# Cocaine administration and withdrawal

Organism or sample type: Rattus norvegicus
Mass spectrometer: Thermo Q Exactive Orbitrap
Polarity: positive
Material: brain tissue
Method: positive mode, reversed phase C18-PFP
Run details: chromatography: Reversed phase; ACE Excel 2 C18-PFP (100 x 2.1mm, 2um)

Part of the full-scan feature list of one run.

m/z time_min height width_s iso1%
695.4 6.00 4.1e4 3 68
511.1 6.00 3.9e4 4 36
742.4 6.00 3.8e4 3 56
929.4 6.00 3.6e4 3 -
686.1 6.00 3.1e4 3 -
934.3 6.00 3.0e4 2 -
429.9 6.00 3.0e4 3 -
674.0 6.00 2.8e4 3 -
745.2 6.00 2.7e4 2 -
690.4 6.01 1.2e5 2 45
528.2 6.01 7.5e4 3 42
693.0 6.01 7.4e4 1 -
530.4 6.01 4.8e4 2 -
854.6 6.01 4.0e4 3 -
528.6 6.01 3.9e4 3 -
784.6 6.01 3.8e4 3 -
568.1 6.01 3.8e4 4 -
630.1 6.01 3.6e4 3 46
661.1 6.01 3.6e4 4 -
525.7 6.01 3.6e4 2 -
484.9 6.01 3.5e4 5 -
429.5 6.01 3.4e4 2 -
749.3 6.01 3.3e4 3 77
738.4 6.01 3.0e4 19 59
499.2 6.01 3.0e4 3 -
949.4 6.01 2.8e4 3 -
902.7 6.01 2.8e4 4 -
850.1 6.01 2.7e4 3 -
534.4 6.01 4.1e4 6 -
536.2 6.01 3.4e4 4 -
490.1 6.01 2.9e4 4 -
761.8 6.01 2.7e4 2 -
568.6 6.02 3.0e4 4 -
326.1 6.03 1.1e5 5 -
689.6 6.03 5.1e4 5 -
312.8 6.03 4.5e4 5 -
391.0 6.03 3.6e4 5 -
302.8 6.03 3.3e4 2 -
546.3 6.03 2.8e4 3 -
179.1 6.03 2.8e4 5 -
334.7 6.03 1.0e5 3 26
314.6 6.03 7.7e4 6 -
274.8 6.03 6.8e4 4 -
192.9 6.03 5.8e4 2 -
287.1 6.03 5.0e4 5 -
424.3 6.03 4.8e4 4 -
273.0 6.03 4.5e4 4 -
577.2 6.03 3.6e4 4 57
566.5 6.03 3.6e4 4 -
315.7 6.03 3.3e4 3 -
299.1 6.03 3.3e4 3 -
281.1 6.03 3.2e4 5 -
229.0 6.03 2.9e4 7 -
306.0 6.03 2.9e4 2 -
552.8 6.03 2.8e4 6 -
262.2 6.04 9.3e4 2 -
313.8 6.04 6.9e4 2 -
203.0 6.04 6.3e4 6 -
160.3 6.04 5.1e4 7 -
248.8 6.04 5.1e4 2 -
300.9 6.04 5.0e4 4 -
426.9 6.04 4.1e4 4 -
260.2 6.04 3.5e4 4 -
210.8 6.04 3.5e4 4 -
538.2 6.04 3.1e4 5 -
296.1 6.04 2.9e4 4 -
582.4 6.04 2.8e4 6 -
285.0 6.04 2.8e4 4 -
262.8 6.05 1.1e5 2 -
242.9 6.05 5.6e4 4 -
385.0 6.05 3.1e4 9 -
290.0 6.05 2.9e4 3 -
356.7 6.05 2.8e4 3 -
420.5 6.05 2.7e4 3 -
270.9 6.05 7.0e4 4 -
274.0 6.05 5.3e4 2 -
256.1 6.05 5.2e4 4 -
302.3 6.05 4.2e4 2 -
316.8 6.05 3.7e4 4 -
358.7 6.05 3.6e4 4 -
254.1 6.05 3.5e4 2 -
312.0 6.05 3.3e4 4 -
298.2 6.05 3.1e4 11 -
424.7 6.05 3.0e4 5 -
166.3 6.05 2.9e4 4 -
382.9 6.05 2.9e4 6 -
410.2 6.06 4.9e4 7 -
317.8 6.06 2.9e4 4 -
320.2 6.07 3.7e4 4 -
282.1 6.08 7.3e4 5 -
200.1 6.09 6.8e4 19 -
376.1 6.09 3.1e4 14 -
728.2 6.10 4.8e4 4 58
204.0 6.10 7.0e4 2 -
195.8 6.10 6.3e4 7 -
607.5 6.11 4.6e4 15 -
639.5 6.12 4.1e4 6 -
665.2 6.13 6.0e4 11 -
96.2 6.13 5.8e4 3 -
660.3 6.13 3.6e4 5 -
879.6 6.13 2.8e4 6 -
95.8 6.13 5.6e4 8 -
641.2 6.13 4.9e4 11 -
612.3 6.13 4.1e4 8 61
402.3 6.13 3.8e4 4 -
403.0 6.13 3.7e4 3 -
593.6 6.13 3.4e4 4 -
232.1 6.13 3.0e4 17 -
419.1 6.13 3.0e4 9 -
625.7 6.13 2.9e4 3 -
369.4 6.14 9.4e4 12 -
410.9 6.14 8.9e4 4 -
412.9 6.14 8.4e4 2 -
668.1 6.14 8.2e4 12 55
690.0 6.14 7.7e4 11 -
663.4 6.14 6.7e4 2 -
642.1 6.14 6.3e4 13 55
393.2 6.14 5.6e4 3 -
880.1 6.14 5.2e4 6 64
654.2 6.14 5.0e4 4 53
105.1 6.14 4.9e4 7 -
394.5 6.14 4.8e4 3 -
714.0 6.14 4.8e4 10 -
404.8 6.14 4.6e4 4 -
768.4 6.14 4.6e4 15 71
415.0 6.14 4.5e4 4 -
606.3 6.14 4.5e4 11 -
591.3 6.14 4.4e4 5 -
658.3 6.14 4.2e4 4 66
414.0 6.14 4.0e4 4 -
715.3 6.14 4.0e4 9 49
730.2 6.14 4.0e4 5 71
794.4 6.14 3.9e4 9 55
698.1 6.14 3.8e4 3 -
433.2 6.14 2.9e4 9 -
687.4 6.14 2.9e4 3 -
664.1 6.15 1.1e5 11 -
666.2 6.15 9.3e4 14 -
610.3 6.15 8.0e4 14 -
640.2 6.15 6.3e4 8 -
532.2 6.15 5.8e4 3 52
920.4 6.15 5.5e4 10 88
329.9 6.15 5.0e4 9 -
436.6 6.15 4.0e4 2 -
894.4 6.15 4.0e4 4 84
368.7 6.15 3.3e4 6 -
605.4 6.15 2.9e4 8 -
520.6 6.15 2.9e4 4 -
682.0 6.15 2.9e4 9 -
858.5 6.15 2.9e4 3 -
897.5 6.16 5.7e4 9 -
104.3 6.16 5.6e4 8 -
313.1 6.16 3.6e4 8 -
601.7 6.16 2.7e4 3 -
682.5 6.16 3.1e4 10 -
338.3 6.17 1.2e5 3 37
256.6 6.17 8.9e4 3 -
223.9 6.17 5.9e4 21 -
667.3 6.17 4.8e4 16 -
164.3 6.19 4.6e4 5 -
602.4 6.19 3.8e4 16 -
286.2 6.19 3.7e4 7 -
844.1 6.19 2.8e4 4 -
204.3 6.19 1.1e5 4 -
888.6 6.19 3.4e4 6 -
191.2 6.19 3.0e4 13 -
314.1 6.20 7.8e4 1 -
299.8 6.20 6.6e4 5 -
234.0 6.20 4.9e4 22 -
636.2 6.20 4.2e4 5 -
302.0 6.20 3.1e4 11 -
315.2 6.20 3.1e4 4 -
637.3 6.20 2.9e4 9 -
844.6 6.20 2.8e4 4 -
300.3 6.21 8.2e4 14 -
423.1 6.21 5.7e4 3 -
714.3 6.21 3.5e4 5 -
368.7 6.21 3.2e4 4 -
370.4 6.22 5.1e4 13 -
690.4 6.22 4.5e4 5 -
254.1 6.22 3.5e4 10 -
888.3 6.22 3.1e4 12 -
155.1 6.22 1.3e5 9 -
251.0 6.22 8.1e4 10 -
314.3 6.22 7.9e4 3 -
254.8 6.22 6.4e4 9 -
684.1 6.22 4.1e4 8 57
699.5 6.22 2.8e4 5 -
141.2 6.23 8.5e4 10 -
614.6 6.23 2.9e4 2 -
312.6 6.23 2.9e4 2 -
701.3 6.24 4.9e4 3 -
237.1 6.24 3.9e4 13 -
700.2 6.25 5.2e4 4 -
300.9 6.25 4.6e4 8 -
281.1 6.25 3.7e4 16 -
192.1 6.25 3.5e4 11 -
252.1 6.25 3.1e4 11 -
250.3 6.25 2.9e4 5 -
311.2 6.25 2.7e4 7 -
